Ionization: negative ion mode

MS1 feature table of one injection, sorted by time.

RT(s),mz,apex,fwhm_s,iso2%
113,650.116,1.0e1,5,-
113,649.098,6.4e1,3,-
113,710.113,1.0e1,6,-
114,119.054,6.1e0,2,-
114,631.171,7.0e1,3,-
114,764.028,1.0e1,4,-
114,566.048,1.0e1,6,-
115,172.952,2.1e1,3,-
115,809.286,1.6e1,3,-
115,117.020,1.5e1,4,-
115,540.054,1.4e1,4,-
115,142.051,9.1e0,3,-
115,103.926,7.1e0,4,-
115,685.164,6.9e0,3,-
116,326.115,4.5e1,5,-
116,152.903,1.3e1,8,-
116,520.090,2.7e1,4,-
116,116.928,1.2e1,5,-
117,522.077,6.1e0,4,-
117,183.019,1.9e1,8,-
117,456.980,7.1e0,5,-
118,340.105,1.5e1,4,-
118,130.090,3.1e1,3,-
118,341.116,1.2e1,7,-
118,682.140,7.1e0,3,-
119,777.214,8.1e0,4,-
119,113.029,6.8e0,7,-
120,179.051,6.1e0,7,-
120,450.055,2.9e1,3,-
120,343.113,1.9e1,4,-
121,490.070,1.5e1,5,-
121,522.092,9.1e0,2,-
121,664.117,2.1e1,6,-
121,1007.276,2.0e1,5,-
121,1160.835,9.1e0,4,-
122,941.294,2.4e1,4,-
122,114.057,1.4e1,2,-
122,159.898,6.1e0,8,-
123,422.027,1.1e1,5,-
123,103.921,1.3e1,6,-
124,686.196,3.4e1,4,-
125,306.083,1.5e1,6,-
125,1079.338,2.2e1,5,-
125,116.928,1.2e1,5,-
125,119.001,6.1e0,3,-
126,1232.864,1.6e1,3,-
126,102.951,2.2e1,11,-
127,134.992,8.6e0,6,-
128,116.933,1.7e1,24,-
129,183.018,1.9e1,6,-
129,620.026,1.2e1,4,-
129,118.995,6.1e0,5,-
131,103.923,1.1e1,12,-
132,402.998,2.2e1,3,-
132,396.038,1.9e1,2,-
132,522.187,7.1e0,3,-
133,303.076,6.0e1,3,-
133,161.052,2.1e1,3,-
133,359.033,2.0e1,5,-
133,101.024,1.0e1,2,-
134,156.899,8.1e0,10,-
134,630.157,9.5e0,4,-
135,404.022,1.2e1,3,-
135,146.944,8.9e0,4,-
136,162.906,1.0e1,4,-
137,509.053,1.7e1,5,-
137,414.005,2.7e1,6,-
138,360.031,2.8e1,5,-
138,116.932,1.7e1,7,-
138,777.236,1.6e1,3,-
138,112.986,6.1e0,5,-
138,309.119,4.4e1,3,-
138,152.902,2.1e1,6,-
139,325.112,6.6e1,3,-
139,470.964,6.6e1,3,-
139,113.029,6.1e0,5,-
139,147.069,3.4e1,2,-
139,326.101,1.8e1,4,-
139,620.020,1.6e1,3,-
139,161.045,1.4e1,4,-
140,284.127,2.5e1,3,-
141,306.084,1.6e1,7,-
141,152.905,1.0e1,2,-
141,217.863,5.3e0,4,-
142,102.948,1.4e1,5,-
142,134.991,1.1e1,4,-
142,592.056,9.1e0,2,-
143,118.996,8.1e0,7,-
145,119.051,6.4e1,3,-
145,323.989,3.0e1,3,-
145,150.036,2.7e1,3,-
145,164.040,1.3e1,4,-
145,487.050,3.6e1,2,-
145,368.982,2.6e1,4,-
146,457.017,1.9e1,3,-
146,625.083,1.9e1,4,-
146,620.056,1.5e1,3,-
146,142.944,8.1e0,2,-
146,621.074,8.1e0,5,-
146,178.983,7.1e0,4,-
147,565.054,1.6e1,6,-
147,146.939,7.9e0,5,-
147,395.012,3.1e1,3,-
147,161.047,2.7e1,5,-
148,101.026,2.1e1,5,-
148,508.109,2.0e1,3,-
148,113.024,1.7e1,3,-
148,443.014,8.4e0,6,-
148,145.936,7.1e0,4,-
148,112.989,5.1e0,4,-
150,111.011,6.6e0,5,-
150,450.126,6.1e0,4,-
150,467.123,2.5e1,3,-
151,102.951,2.2e1,8,-
151,103.924,1.1e1,6,-
151,173.875,7.1e0,5,-
152,162.988,8.2e0,5,-
154,147.046,5.5e1,2,-
155,338.095,6.5e1,4,-
155,863.988,4.8e1,3,-
155,274.995,4.8e1,4,-
155,477.966,2.2e1,4,-
155,531.914,1.5e1,5,-
155,568.092,1.1e1,4,-
155,839.049,7.4e1,2,-
155,358.029,6.2e1,7,-
155,458.948,5.4e1,4,-
155,500.960,4.5e1,5,-
155,164.027,4.1e1,2,-
155,788.020,3.8e1,3,-
155,860.125,3.4e1,2,-
155,789.008,9.1e0,3,-
156,408.298,6.4e1,3,-
156,411.040,4.7e1,4,-
156,152.896,4.1e1,4,-
156,345.916,3.1e1,4,-
157,554.953,1.2e1,5,-
157,434.020,1.8e1,3,-
157,305.976,7.1e0,6,-
158,162.985,6.1e0,3,-
159,114.059,2.7e1,3,-
159,167.039,2.6e1,3,-
159,501.983,1.0e1,4,-
159,611.150,1.6e1,6,-
160,460.000,6.8e1,2,-
160,655.113,6.3e1,2,-
160,153.022,5.5e1,3,-
160,152.013,4.1e1,3,-
160,439.941,3.0e1,3,-
160,412.983,1.3e1,4,-
160,513.914,1.1e1,3,-
160,403.051,4.4e1,3,-
160,416.011,3.1e1,3,-
160,465.973,2.8e1,5,-
160,207.092,1.3e1,4,-
160,565.050,1.3e1,5,-
160,481.027,9.1e0,5,-
161,646.207,2.6e1,3,-
161,694.170,1.1e1,4,-
162,421.142,6.4e1,2,-
162,146.947,1.2e1,5,-
163,218.104,4.0e1,3,-
163,146.085,1.7e1,2,-
163,183.014,1.7e1,5,-
164,727.196,4.4e1,3,-
164,116.929,1.9e1,8,-
164,620.008,7.1e0,4,-
165,484.143,2.5e1,3,-
165,768.177,1.7e1,6,-
166,118.998,6.1e0,4,-
166,358.032,4.4e1,10,-
166,103.920,1.3e1,3,-
169,162.992,9.1e0,4,-
169,406.031,5.3e1,6,-
171,137.011,5.3e1,46,-
171,152.903,8.9e0,5,-
172,173.877,8.1e0,5,-
172,424.029,7.1e0,4,-
173,577.010,4.4e1,2,-
173,315.078,2.0e1,5,-
173,412.015,1.2e1,3,-
173,134.992,1.0e1,5,-
174,178.989,6.1e0,4,-
175,206.976,1.3e1,6,-
175,386.120,9.4e0,2,-
175,359.032,7.1e0,4,-
176,223.059,1.7e1,3,-
176,146.940,1.3e1,7,-
176,152.902,1.1e1,3,-
176,103.921,1.6e1,5,-
177,611.154,1.2e1,9,-
177,173.881,5.1e0,4,-
177,565.027,7.1e0,5,-
178,134.996,1.0e1,4,-
178,480.057,6.1e0,2,-
179,472.152,5.1e1,2,-
180,158.974,2.0e1,3,-
180,183.017,1.5e1,6,-
180,117.937,1.0e1,9,-
181,406.041,1.8e1,7,-
182,146.946,1.1e1,6,-
182,152.899,9.1e0,4,-
182,116.929,2.0e1,4,-
182,223.066,1.0e1,4,-
183,118.993,8.1e0,5,-
185,178.979,9.1e0,6,-
185,611.158,1.5e1,6,-
185,178.849,5.4e0,5,-
186,408.046,3.6e1,4,-
186,494.088,6.1e0,3,-
187,134.990,1.4e1,10,-
187,306.074,1.0e1,5,-
187,600.069,7.1e0,4,-
187,190.930,1.0e1,3,-
188,420.055,5.1e1,3,-
188,383.103,3.0e1,3,-
188,223.066,1.1e1,4,-
189,103.924,1.3e1,10,-
189,393.100,4.9e1,3,-
189,510.099,3.3e1,3,-
189,162.895,1.3e1,4,-
190,377.059,6.4e1,3,-
190,358.033,3.1e1,6,-
190,101.026,2.0e1,3,-
190,113.026,8.1e0,5,-
190,278.979,2.8e1,4,-
191,102.952,2.6e1,16,-
191,103.920,1.1e1,2,-
192,118.997,8.1e0,4,-
193,203.086,7.2e1,3,-
193,371.104,6.9e1,4,-
193,385.126,3.3e1,4,-
193,620.035,6.1e0,4,-
194,163.041,1.9e1,3,-
194,116.055,1.5e1,2,-
194,135.048,5.4e1,3,-
194,116.930,2.4e1,10,-
194,158.089,1.5e1,3,-
194,162.991,1.0e1,5,-
194,500.147,5.8e0,3,-
196,183.018,1.4e1,6,-
196,514.161,5.9e1,2,-
196,372.098,1.6e1,6,-
196,585.965,5.1e0,4,-
197,267.092,4.4e1,3,-
197,134.996,1.8e1,3,-
197,152.902,9.1e0,4,-
197,483.062,1.5e1,3,-
197,178.984,1.0e1,5,-
197,218.878,6.1e0,4,-
198,785.163,2.4e1,4,-
198,206.972,1.3e1,4,-
200,784.157,5.7e1,6,-
201,784.144,5.8e1,6,-
201,581.186,3.9e1,3,-
201,145.935,6.3e0,4,-
202,178.979,1.6e1,5,-
203,1007.199,7.2e1,3,-
204,371.101,4.5e1,4,-
204,574.053,3.4e1,2,-
204,226.884,3.2e1,5,-
204,645.987,1.6e1,2,-
204,480.046,5.5e1,4,-
204,493.501,3.7e1,4,-
204,152.899,3.1e1,4,-
204,226.880,2.9e1,4,-
204,862.217,2.8e1,4,-
204,345.912,2.5e1,3,-
205,477.037,6.9e1,4,-
205,921.090,3.6e1,4,-
205,325.099,2.9e1,3,-
205,210.910,1.3e1,3,-
206,950.033,7.2e1,3,-
206,453.059,5.5e1,3,-
206,597.939,4.8e1,4,-
206,445.047,4.8e1,3,-
206,1399.120,3.8e1,3,-
206,935.090,3.5e1,2,-
206,502.981,2.7e1,3,-
206,469.050,2.2e1,3,-
206,517.986,5.1e1,3,-
206,358.030,2.0e1,4,-
206,420.015,1.5e1,2,-
206,115.920,1.2e1,4,-
206,265.074,9.1e0,3,-
207,537.197,6.9e1,3,-
207,208.040,5.6e1,3,-
207,112.987,7.1e0,4,-
208,179.070,1.4e1,4,-
209,118.996,8.1e0,4,-
209,838.089,6.1e0,5,-
210,267.089,2.5e1,3,-
210,160.044,7.0e1,4,-
211,358.035,1.6e1,3,-
211,206.977,1.4e1,8,-
211,100.939,6.1e0,5,-
212,375.138,1.0e1,4,-
212,138.056,8.1e0,2,-
213,523.076,1.8e1,2,-
213,162.902,8.1e0,4,-
213,183.019,1.7e1,8,-
214,135.048,1.7e1,4,-
214,1216.926,6.1e0,6,-
214,817.240,2.9e1,5,-
214,757.196,2.5e1,4,-
214,195.073,1.2e1,4,-
215,483.193,2.3e1,4,-
215,323.141,4.5e1,3,-
215,103.922,1.3e1,6,-
216,337.113,4.4e1,4,-
216,481.194,2.2e1,6,-
216,785.166,1.2e1,7,-
216,152.913,5.2e0,5,-
217,115.923,7.1e0,7,-
217,101.943,6.1e0,5,-
217,112.986,5.5e0,6,-
218,497.132,2.1e1,4,-
218,134.988,1.2e1,5,-
218,164.896,6.1e0,5,-
219,493.113,1.3e1,3,-
219,162.895,7.1e0,3,-
219,1153.305,1.3e1,4,-
219,118.994,9.5e0,4,-
220,146.938,1.0e1,4,-
221,581.192,5.4e1,4,-
221,102.950,2.0e1,20,-
221,530.036,1.8e1,3,-
222,247.065,7.4e1,2,-
222,206.974,1.0e1,6,-
222,502.036,6.1e0,3,-
222,447.056,5.9e1,7,-
222,509.098,4.5e1,3,-
224,399.091,2.1e1,3,-
224,824.131,3.9e1,4,-
224,116.932,3.0e1,12,-
224,836.132,2.5e1,5,-
224,594.163,1.8e1,6,-
224,829.108,1.7e1,4,-
224,386.118,1.3e1,5,-
225,501.129,5.0e1,3,-
225,842.140,3.6e1,2,-
225,889.133,2.5e1,3,-
225,835.132,1.8e1,3,-
225,763.172,6.9e1,5,-
225,1135.306,2.8e1,4,-
225,594.172,2.3e1,5,-
225,867.102,1.3e1,4,-
225,483.113,1.3e1,2,-
226,858.153,4.8e1,5,-
226,183.020,1.8e1,3,-
226,785.155,1.5e1,3,-
226,103.922,8.1e0,6,-
226,161.050,4.6e1,3,-
226,113.026,1.8e1,3,-
227,101.025,2.3e1,3,-
228,450.060,5.8e1,3,-
229,434.070,5.1e1,4,-
229,583.207,4.3e1,4,-
229,376.156,1.2e1,2,-
229,310.098,6.6e1,3,-
229,115.923,1.0e1,9,-
230,861.136,6.5e1,4,-
230,116.930,6.3e1,6,-
230,526.051,5.8e1,5,-
230,862.123,4.4e1,3,-
230,855.182,4.9e1,3,-
230,326.095,4.8e1,3,-
230,600.085,4.7e1,4,-
230,237.080,4.6e1,3,-
230,225.070,4.5e1,3,-
230,803.221,2.8e1,3,-
230,755.203,2.7e1,3,-
230,486.050,2.4e1,4,-
230,548.032,1.2e1,3,-
231,860.137,5.8e1,4,-
231,1182.324,5.3e1,2,-
231,277.074,5.0e1,5,-
231,856.166,4.3e1,3,-
231,807.220,3.7e1,2,-
231,535.048,3.4e1,6,-
231,1567.449,3.0e1,2,-
231,487.067,2.6e1,3,-
231,183.015,2.0e1,9,-
231,388.810,1.7e1,3,-
231,528.041,6.7e1,5,-
231,439.041,3.4e1,4,-
231,840.164,3.2e1,3,-
231,193.052,2.9e1,4,-
231,430.111,2.0e1,3,-
231,831.214,1.8e1,4,-
231,499.101,1.7e1,5,-
231,868.140,1.6e1,4,-
232,536.005,4.3e1,4,-
232,708.140,4.3e1,3,-
232,420.143,1.7e1,2,-
234,537.203,2.1e1,4,-
235,550.091,3.8e1,3,-
235,784.139,2.0e1,5,-
235,771.208,2.0e1,4,-
235,102.951,1.6e1,6,-
